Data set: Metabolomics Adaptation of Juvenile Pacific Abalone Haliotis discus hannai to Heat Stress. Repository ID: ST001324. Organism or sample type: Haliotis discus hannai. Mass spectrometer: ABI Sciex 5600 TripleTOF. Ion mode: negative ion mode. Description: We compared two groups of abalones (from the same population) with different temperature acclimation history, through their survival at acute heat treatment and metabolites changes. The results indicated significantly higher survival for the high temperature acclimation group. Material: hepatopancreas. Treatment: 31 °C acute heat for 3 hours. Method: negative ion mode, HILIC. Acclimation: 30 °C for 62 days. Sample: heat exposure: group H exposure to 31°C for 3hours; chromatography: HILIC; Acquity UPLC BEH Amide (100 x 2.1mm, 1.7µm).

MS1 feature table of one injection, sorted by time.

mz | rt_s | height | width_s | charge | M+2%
535.179 | 371 | 7.9e3 | 5 | 1 | -
99.013 | 371 | 7.2e3 | 3 | - | -
188.066 | 371 | 5.5e3 | 3 | - | -
508.240 | 371 | 4.9e3 | 3 | 1 | -
459.159 | 371 | 3.7e3 | 3 | - | -
113.029 | 371 | 2.1e3 | 6 | - | -
581.300 | 371 | 2.1e3 | 5 | 1 | -
462.195 | 371 | 1.6e3 | 4 | - | -
727.365 | 372 | 8.1e3 | 3 | - | -
398.149 | 372 | 2.3e3 | 4 | - | -
639.306 | 372 | 2.2e3 | 5 | 1 | -
220.093 | 372 | 1.5e3 | 5 | - | -
267.085 | 373 | 3.7e3 | 3 | - | -
337.094 | 373 | 1.7e3 | 5 | - | -
478.192 | 373 | 1.7e3 | 10 | - | -
594.166 | 373 | 1.6e3 | 4 | - | -
814.356 | 373 | 4.5e3 | 4 | 1 | 14
235.051 | 373 | 4.4e3 | 3 | - | -
164.029 | 373 | 3.8e3 | 3 | - | -
173.017 | 373 | 3.7e3 | 3 | - | -
275.046 | 373 | 3.7e3 | 5 | - | -
208.040 | 373 | 3.6e3 | 6 | - | -
276.085 | 373 | 2.3e3 | 3 | - | -
631.186 | 373 | 2.3e3 | 3 | - | -
103.008 | 373 | 1.9e3 | 7 | - | -
643.247 | 374 | 4.2e3 | 7 | 1 | -
205.039 | 374 | 3.4e3 | 5 | - | -
208.038 | 374 | 3.2e3 | 6 | - | -
565.266 | 374 | 3.1e3 | 4 | - | -
140.018 | 374 | 2.9e3 | 4 | - | -
262.107 | 374 | 2.1e3 | 5 | - | -
302.151 | 374 | 1.4e3 | 2 | - | -
377.104 | 375 | 6.1e3 | 4 | 1 | 35
221.077 | 375 | 5.4e3 | 5 | 1 | -
78.962 | 375 | 4.5e3 | 4 | - | -
466.147 | 375 | 4.0e3 | 11 | 1 | -
281.102 | 375 | 3.2e3 | 4 | 1 | -
683.259 | 375 | 3.1e3 | 3 | 1 | -
529.185 | 375 | 2.5e3 | 8 | - | -
773.302 | 375 | 2.2e3 | 3 | - | -
536.236 | 375 | 1.9e3 | 4 | - | -
323.112 | 375 | 1.9e3 | 7 | - | -
143.041 | 375 | 1.7e3 | 5 | - | -
472.301 | 375 | 1.5e3 | 3 | - | -
318.147 | 375 | 1.5e3 | 4 | - | -
401.150 | 376 | 4.7e3 | 5 | - | -
496.204 | 376 | 2.7e3 | 3 | - | -
668.288 | 376 | 2.4e3 | 3 | 1 | -
464.212 | 376 | 2.3e3 | 4 | 1 | -
252.115 | 376 | 2.0e3 | 4 | - | -
526.213 | 376 | 1.9e3 | 3 | - | -
187.118 | 376 | 1.7e3 | 3 | - | -
598.276 | 376 | 1.4e3 | 3 | - | -
129.025 | 376 | 1.5e4 | 3 | - | -
300.055 | 376 | 4.1e3 | 7 | 1 | -
579.283 | 376 | 2.4e3 | 4 | - | -
260.127 | 376 | 1.7e3 | 10 | - | -
517.204 | 376 | 1.5e3 | 4 | - | -
547.217 | 377 | 1.3e4 | 4 | 1 | 6
114.025 | 377 | 1.2e4 | 3 | - | -
88.044 | 377 | 1.1e4 | 3 | - | -
156.038 | 377 | 6.5e3 | 4 | - | -
743.232 | 377 | 5.2e3 | 7 | - | -
115.009 | 377 | 4.0e3 | 4 | - | -
516.186 | 377 | 2.9e3 | 5 | - | -
112.045 | 377 | 2.1e3 | 4 | - | -
251.017 | 377 | 1.7e3 | 6 | - | -
175.033 | 378 | 1.1e4 | 5 | - | -
448.135 | 378 | 9.0e3 | 4 | 1 | -
275.103 | 378 | 5.6e3 | 2 | - | -
367.124 | 378 | 4.9e3 | 3 | - | -
349.058 | 378 | 4.3e3 | 3 | - | -
582.222 | 378 | 3.4e3 | 4 | 1 | -
423.128 | 378 | 3.3e3 | 3 | - | -
346.143 | 378 | 2.4e3 | 3 | - | -
364.070 | 378 | 1.8e3 | 3 | - | -
403.151 | 378 | 1.7e3 | 6 | - | -
366.126 | 378 | 1.5e3 | 4 | - | -
339.110 | 378 | 1.5e3 | 7 | - | -
87.013 | 378 | 1.5e3 | 7 | - | -
168.036 | 379 | 1.4e4 | 4 | 1 | -
265.133 | 379 | 1.2e4 | 3 | - | -
337.079 | 379 | 7.0e3 | 4 | - | -
333.062 | 379 | 6.3e3 | 4 | - | -
331.062 | 379 | 5.6e3 | 4 | - | -
510.257 | 379 | 5.4e3 | 5 | 1 | 10
380.076 | 379 | 3.6e3 | 8 | - | -
244.025 | 379 | 3.5e3 | 4 | - | -
600.258 | 379 | 2.4e3 | 3 | - | -
649.210 | 379 | 2.1e3 | 6 | 1 | -
435.067 | 379 | 2.0e3 | 4 | - | -
542.199 | 379 | 1.9e3 | 7 | - | -
145.607 | 379 | 1.8e3 | 4 | - | -
245.984 | 379 | 1.8e3 | 6 | - | -
318.064 | 379 | 1.7e3 | 7 | - | -
411.135 | 379 | 1.6e3 | 5 | - | -
520.171 | 379 | 1.5e3 | 3 | - | -
522.089 | 379 | 1.5e3 | 4 | - | -
417.184 | 379 | 1.4e3 | 4 | - | -
784.191 | 379 | 1.4e4 | 3 | 1 | 7
